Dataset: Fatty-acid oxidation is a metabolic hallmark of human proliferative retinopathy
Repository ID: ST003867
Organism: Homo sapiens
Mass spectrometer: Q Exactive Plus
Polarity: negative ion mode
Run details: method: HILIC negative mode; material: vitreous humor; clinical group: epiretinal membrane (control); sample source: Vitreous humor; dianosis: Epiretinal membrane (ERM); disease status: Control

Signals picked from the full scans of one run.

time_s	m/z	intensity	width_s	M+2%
107	125.024	6.4e5	2	-
107	83.014	5.0e5	4	-
107	141.001	2.0e5	5	-
108	156.013	9.7e5	4	5
108	95.014	1.2e6	2	-
108	369.122	3.0e5	10	-
108	94.981	1.4e6	14	-
109	156.013	9.1e5	2	-
109	130.944	7.4e5	14	-
109	100.934	1.4e6	2	-
109	95.014	1.5e6	2	-
109	264.160	3.2e5	5	-
109	84.009	2.7e5	9	-
109	179.045	1.5e5	4	-
109	179.048	4.3e5	4	-
110	125.024	1.1e6	3	-
110	83.014	7.3e5	3	-
111	100.934	1.6e6	19	-
111	101.934	2.2e5	8	-
111	113.028	1.8e5	1	-
111	255.144	2.1e5	10	-
112	89.021	3.7e5	4	-
112	130.087	2.3e5	6	-
113	144.038	1.0e6	6	-
113	179.048	6.2e5	4	-
113	141.001	1.9e5	4	-
113	90.028	1.6e6	2	-
113	109.996	2.7e5	2	-
113	164.058	1.6e5	6	-
113	83.014	9.6e5	3	-
114	101.021	1.6e5	2	-
114	214.079	3.1e5	6	-
114	219.034	1.5e5	2	-
114	211.109	1.5e5	2	-
115	135.031	1.1e6	6	-
115	369.111	2.3e5	2	-
115	113.020	3.0e5	6	-
115	107.035	1.8e6	7	-
115	177.047	1.6e5	1	-
116	179.048	9.8e5	5	-
116	119.030	2.4e5	4	-
116	161.039	1.8e5	6	-
116	261.059	8.8e5	13	-
116	212.061	3.1e5	6	-
116	217.036	2.2e5	16	-
117	179.067	4.4e5	13	-
117	72.993	2.4e5	9	-
117	83.014	1.4e6	4	-
117	225.062	1.6e6	16	-
117	113.020	3.2e5	3	-
117	361.125	3.1e5	12	-
117	161.039	2.1e5	2	-
117	275.054	1.7e5	3	-
117	311.169	1.6e5	1	-
118	115.040	7.9e5	10	-
118	129.137	1.5e5	14	-
118	120.038	1.7e6	11	-
118	239.023	5.6e5	16	-
118	171.028	3.0e5	8	-
118	435.297	2.9e5	8	-
118	403.072	2.3e5	5	-
118	133.014	1.6e5	4	-
118	182.064	1.6e5	6	-
118	269.088	1.0e6	19	-
118	153.017	9.9e5	27	-
118	99.045	5.2e5	8	-
118	73.018	1.9e5	5	-
119	75.009	3.9e5	18	-
119	323.044	1.6e5	1	-
119	402.079	1.5e6	11	-
119	360.123	1.4e6	14	-
119	97.029	8.6e5	14	-
119	201.038	5.2e5	20	-
119	321.081	4.3e5	16	-
119	101.021	2.2e5	2	-
119	243.049	1.6e5	7	-
119	115.040	8.3e5	7	-
119	100.156	3.0e5	16	-
119	293.176	2.5e5	6	-
119	161.039	1.9e5	2	-
119	714.365	1.8e5	14	-
120	563.130	8.1e5	11	-
120	221.012	5.5e5	21	-
120	86.033	4.2e5	13	-
120	479.053	3.3e5	8	-
120	213.075	4.9e5	6	-
120	403.082	3.3e5	10	-
120	156.991	2.5e5	2	-
120	280.979	1.8e5	7	-
120	219.034	1.7e5	4	-
120	299.099	6.7e5	13	-
120	221.067	4.4e5	10	-
120	153.188	2.6e5	14	-
120	117.019	2.4e5	2	-
120	133.051	1.6e5	6	-
120	110.025	1.6e5	2	-
120	108.996	1.9e6	2	-
120	72.993	2.9e5	6	-
120	115.029	2.9e5	2	-
121	81.035	4.0e5	13	-
121	298.990	3.4e5	17	-
121	73.029	1.2e6	16	-
121	87.045	7.2e5	14	-
121	121.039	4.5e5	8	-
121	226.065	2.4e5	2	-
121	212.061	2.6e5	4	-
122	163.050	3.5e5	12	-
122	103.004	2.2e5	3	-
122	129.019	1.5e5	2	-
122	305.082	1.5e5	3	-
122	419.087	1.5e5	7	-
122	113.029	3.8e5	13	-
122	99.009	3.1e5	13	-
122	517.159	3.0e5	4	-
122	463.328	2.9e5	13	-
122	83.014	1.6e6	2	-
122	216.036	1.5e6	23	-
122	242.176	6.3e5	18	-
122	99.045	5.4e5	5	-
122	115.029	3.8e5	7	-
122	112.986	2.2e5	6	-
122	275.054	1.8e5	1	-
123	179.049	9.9e5	5	-
123	79.650	2.9e5	17	-
123	119.030	2.0e5	2	-
123	366.109	1.9e6	18	-
123	327.182	2.2e5	2	-
123	547.169	1.9e5	5	-
123	264.072	1.8e5	2	-
123	365.223	1.5e5	3	-
123	242.052	1.9e6	26	-
123	264.160	2.9e5	7	-
123	381.102	2.1e5	6	-
123	355.107	1.8e5	3	-
123	368.109	1.0e6	19	-
123	265.148	2.7e5	4	-
123	595.137	2.0e5	2	-
124	99.749	1.6e5	6	-
124	113.020	2.6e5	3	-
124	83.014	1.2e6	1	-
124	148.991	6.8e5	30	-
125	228.160	1.9e5	2	-
125	194.082	1.7e6	12	-
125	83.014	1.1e6	2	-
125	157.037	4.6e5	6	-
125	212.061	2.5e5	4	-
125	179.069	1.8e5	1	-
125	113.021	1.8e5	3	-
126	141.020	2.0e5	2	-
126	90.028	1.4e6	1	-
127	105.019	4.2e5	22	-
127	309.171	2.5e5	7	-
127	374.146	2.0e5	6	-
127	101.021	1.5e5	2	-
128	94.981	1.6e6	8	-
128	137.036	1.9e5	39	-
128	87.009	1.8e6	2	-
128	76.970	1.0e6	6	-
129	238.039	1.6e5	4	-
129	76.970	1.0e6	2	-
129	141.001	1.8e5	12	-
130	138.020	1.5e5	9	-
130	123.012	8.0e5	6	-
130	148.991	2.9e5	3	-
130	175.035	1.8e5	3	-
131	153.031	8.2e5	9	-
131	119.017	6.7e5	4	-
131	130.087	1.6e5	9	-
132	141.020	1.9e5	2	-
132	90.986	8.0e5	8	-
132	215.005	1.5e5	12	-
132	71.014	1.4e6	4	-
133	212.086	6.7e5	21	-
133	123.012	9.4e5	2	-
133	175.036	2.9e5	5	-
133	85.029	4.1e5	3	-
134	341.109	3.2e5	14	-
134	119.017	9.4e5	4	-
134	254.961	2.8e5	17	-
135	100.934	9.8e5	2	-
135	299.063	4.9e5	29	-
135	76.970	1.9e6	4	-
136	130.087	5.2e5	2	-
137	214.079	3.0e5	23	-
137	71.014	7.1e5	2	-
137	109.996	3.0e5	24	-
137	73.029	1.9e5	23	-
138	100.934	1.1e6	4	-
138	90.986	9.9e5	25	-
138	232.979	4.1e5	27	-
138	404.105	2.4e5	16	-
138	330.998	2.2e5	24	-
138	95.980	2.0e5	23	-
138	128.072	2.0e5	10	-
138	188.971	6.8e5	27	-
138	267.036	6.4e5	28	-
138	71.014	5.4e5	7	-
139	113.024	8.5e5	8	-
139	233.924	1.7e5	10	-
139	127.001	7.1e5	13	-
